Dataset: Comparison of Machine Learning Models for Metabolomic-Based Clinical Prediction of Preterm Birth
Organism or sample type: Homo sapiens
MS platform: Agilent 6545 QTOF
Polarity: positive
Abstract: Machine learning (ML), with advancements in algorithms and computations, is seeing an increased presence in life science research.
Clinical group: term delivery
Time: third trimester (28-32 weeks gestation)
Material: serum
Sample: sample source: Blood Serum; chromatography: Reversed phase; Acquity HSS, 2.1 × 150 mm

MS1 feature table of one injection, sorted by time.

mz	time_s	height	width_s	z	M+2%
411.204	537	2.3e3	3	1	-
299.080	537	1.9e3	5	1	-
271.085	537	1.4e3	4	-	-
238.110	537	1.2e3	4	-	-
380.254	537	1.1e3	7	-	-
244.128	537	8.8e2	4	-	-
203.101	537	7.8e2	3	-	-
289.138	537	7.5e2	3	-	-
226.950	537	7.3e2	2	-	-
90.976	537	6.4e2	4	-	-
341.156	537	6.4e2	6	-	-
243.090	537	6.3e2	4	-	-
353.132	537	5.2e2	2	-	-
331.150	537	2.0e3	3	1	-
297.109	537	1.0e3	4	-	-
447.195	537	6.2e2	2	-	-
284.116	537	6.0e2	3	-	-
278.208	537	1.7e3	5	1	-
357.202	537	7.9e2	4	-	-
365.191	537	5.3e2	4	-	-
327.192	538	1.9e3	6	1	-
235.166	538	1.2e3	5	-	-
317.171	538	7.0e2	6	-	-
564.346	538	6.2e2	13	-	-
420.257	538	6.0e2	3	-	-
542.834	538	5.4e2	13	-	-
275.161	538	5.3e2	9	-	-
237.145	538	4.9e2	6	-	-
319.150	538	1.2e3	3	-	-
644.401	538	8.4e2	12	2	-
249.182	538	5.6e2	6	-	-
517.842	538	5.0e2	14	-	-
209.189	539	2.5e3	4	1	-
520.320	539	1.1e3	13	2	-
622.388	539	9.6e2	13	-	-
261.145	539	5.5e2	5	-	-
107.085	539	5.2e2	3	-	-
153.127	540	5.1e2	8	-	-
227.082	540	2.0e3	4	2	-
119.085	540	1.9e3	4	-	-
234.148	540	1.1e3	4	-	-
135.080	540	8.5e2	4	-	-
281.137	540	7.6e2	5	-	-
518.324	540	5.9e2	5	-	-
846.440	540	8.9e2	3	1	-
247.596	540	7.8e2	4	-	-
622.889	540	6.6e2	11	-	-
867.369	540	5.7e2	3	-	-
458.251	540	5.2e2	3	-	-
434.242	541	7.8e2	3	-	-
495.829	541	5.3e2	12	-	-
490.289	541	2.2e3	5	1	-
253.631	541	1.8e3	5	2	-
285.203	541	1.0e3	5	-	-
439.275	541	5.6e2	10	-	-
498.307	542	1.7e3	12	2	-
600.374	542	1.1e3	13	2	-
558.419	542	5.5e2	12	-	-
724.437	542	7.4e2	3	1	-
186.185	542	2.2e3	4	-	-
393.221	542	2.1e3	5	1	-
473.816	542	6.4e2	14	-	-
369.225	543	2.5e3	4	1	-
564.377	543	1.2e3	10	-	-
569.327	543	1.0e3	4	1	-
224.603	543	9.4e2	4	-	-
295.189	543	6.5e2	5	-	-
310.234	543	2.4e3	4	1	-
288.252	543	1.1e3	4	-	-
204.090	543	4.9e2	4	-	-
287.161	543	1.5e3	4	-	-
331.151	544	2.5e3	4	1	-
578.863	544	6.6e2	11	-	-
265.178	544	5.7e2	5	-	-
176.143	544	2.8e3	5	1	-
247.166	544	1.4e3	5	-	-
476.796	544	1.2e3	12	2	-
239.161	545	9.9e2	4	-	-
379.171	545	6.3e2	6	-	-
219.136	545	6.4e2	7	-	-
314.172	545	5.2e2	4	-	-
578.361	545	1.3e3	11	1	-
476.294	546	2.4e3	12	-	-
451.803	546	7.8e2	11	-	-
198.185	546	5.1e2	4	-	-
190.159	546	1.9e3	6	-	-
279.192	546	7.6e2	8	-	-
335.181	547	1.3e3	5	-	-
196.591	547	5.4e2	3	-	-
274.179	547	1.6e3	4	1	-
292.189	548	5.5e2	5	-	-
454.281	548	2.6e3	14	2	-
307.223	548	8.4e2	5	-	-
514.393	548	6.7e2	9	-	-
197.593	548	5.8e2	3	-	-
637.393	548	5.0e2	13	-	-
323.154	549	1.3e3	3	-	-
556.348	549	1.1e3	12	2	-
473.144	549	8.0e2	9	-	-
335.218	549	5.1e2	12	-	-
494.322	549	9.7e2	5	1	-
278.639	550	1.2e3	4	-	-
275.160	550	7.3e2	5	-	-
425.213	551	1.4e3	4	1	-
540.304	551	1.1e3	4	1	-
303.192	551	8.5e2	4	-	-
423.233	551	8.3e2	4	-	-
335.160	551	3.3e3	4	1	-
432.268	551	2.9e3	13	2	-
429.790	551	8.9e2	12	-	-
279.155	551	5.0e2	9	-	-
615.380	552	6.4e2	12	-	-
534.336	552	9.8e2	12	-	-
540.247	552	9.1e2	3	-	-
290.638	552	9.1e2	5	-	-
451.162	552	5.8e2	11	-	-
841.546	552	5.0e2	12	-	-
542.323	553	3.1e3	4	1	-
495.189	553	1.4e3	3	1	-
365.171	553	1.4e3	5	1	-
564.303	553	9.4e2	4	1	-
512.215	553	6.5e2	3	-	-
485.962	553	5.1e2	10	-	-
242.116	553	2.2e3	4	-	-
445.277	553	2.0e3	3	1	-
324.141	553	1.2e3	3	-	-
483.225	553	6.1e2	3	-	-
235.166	553	1.5e3	6	-	-
191.179	553	9.9e2	5	-	-
332.278	553	8.5e2	4	-	-
615.882	553	5.2e2	12	-	-
427.267	554	7.8e2	3	-	-
534.837	554	6.0e2	8	-	-
319.187	554	5.7e2	8	-	-
293.207	554	3.4e3	4	1	-
360.309	554	5.4e2	4	-	-
471.288	554	5.0e2	10	3	-
410.255	555	3.1e3	13	2	-
249.145	555	6.4e2	5	-	-
593.366	555	1.1e3	12	2	-
251.161	555	5.1e2	7	-	-
306.263	556	3.3e3	4	1	-
397.254	556	1.7e3	4	-	-
797.520	556	1.1e3	12	-	-
511.286	556	1.1e3	4	-	-
512.322	556	8.4e2	10	-	-
439.228	556	3.4e3	3	1	7
388.242	557	2.6e3	12	2	-
754.498	557	6.9e2	12	-	-
272.258	557	5.3e2	5	-	-
186.185	557	3.5e3	4	-	-
227.200	557	1.4e3	4	-	-
571.856	557	8.2e2	13	2	-
407.777	557	6.9e2	12	-	-
208.166	557	5.8e2	4	-	-
310.200	557	5.4e2	3	-	-
381.259	558	1.7e3	5	1	-
358.257	558	1.5e3	4	-	-
317.171	558	1.0e3	5	-	-
351.155	558	5.9e2	4	-	-
753.495	559	1.8e3	12	-	-
279.098	559	1.6e3	4	1	-
295.189	559	1.2e3	4	-	-
445.197	559	6.2e2	14	-	-
330.223	559	6.2e2	4	-	-
571.354	559	1.5e3	11	-	-
305.207	559	7.8e2	6	-	-
673.422	559	5.6e2	10	-	-
313.199	559	5.2e2	4	-	-
432.299	560	8.7e2	8	-	-
516.304	561	2.6e3	6	1	-
549.843	561	1.0e3	13	-	-
266.638	561	2.1e3	5	2	-
546.863	561	6.7e2	13	2	-
387.270	561	1.0e3	4	-	-
490.309	561	6.5e2	12	2	-
549.341	562	2.0e3	14	1	-
651.911	562	5.5e2	14	-	-
354.226	562	2.7e3	4	1	-
326.195	562	2.0e3	4	-	-
365.171	562	1.3e3	4	1	-
347.124	562	5.0e2	3	-	-
335.161	563	3.5e3	2	1	-
415.210	563	1.7e3	4	-	-
453.165	563	5.3e2	6	-	-
511.286	564	1.0e3	4	1	-
366.228	564	8.9e2	12	-	-
651.409	564	7.0e2	10	-	-
527.328	564	2.5e3	13	2	-
353.228	564	9.2e2	4	-	-
329.207	565	2.4e3	14	1	-
629.897	565	5.7e2	14	-	-
524.850	565	8.6e2	12	2	-
345.202	565	5.3e2	21	-	-
349.197	566	3.4e3	4	1	-
186.185	566	1.2e3	4	-	-
291.155	566	8.9e2	5	-	-
298.200	566	8.9e2	5	-	-
439.263	566	7.2e2	4	-	-
439.228	566	1.9e3	4	1	-
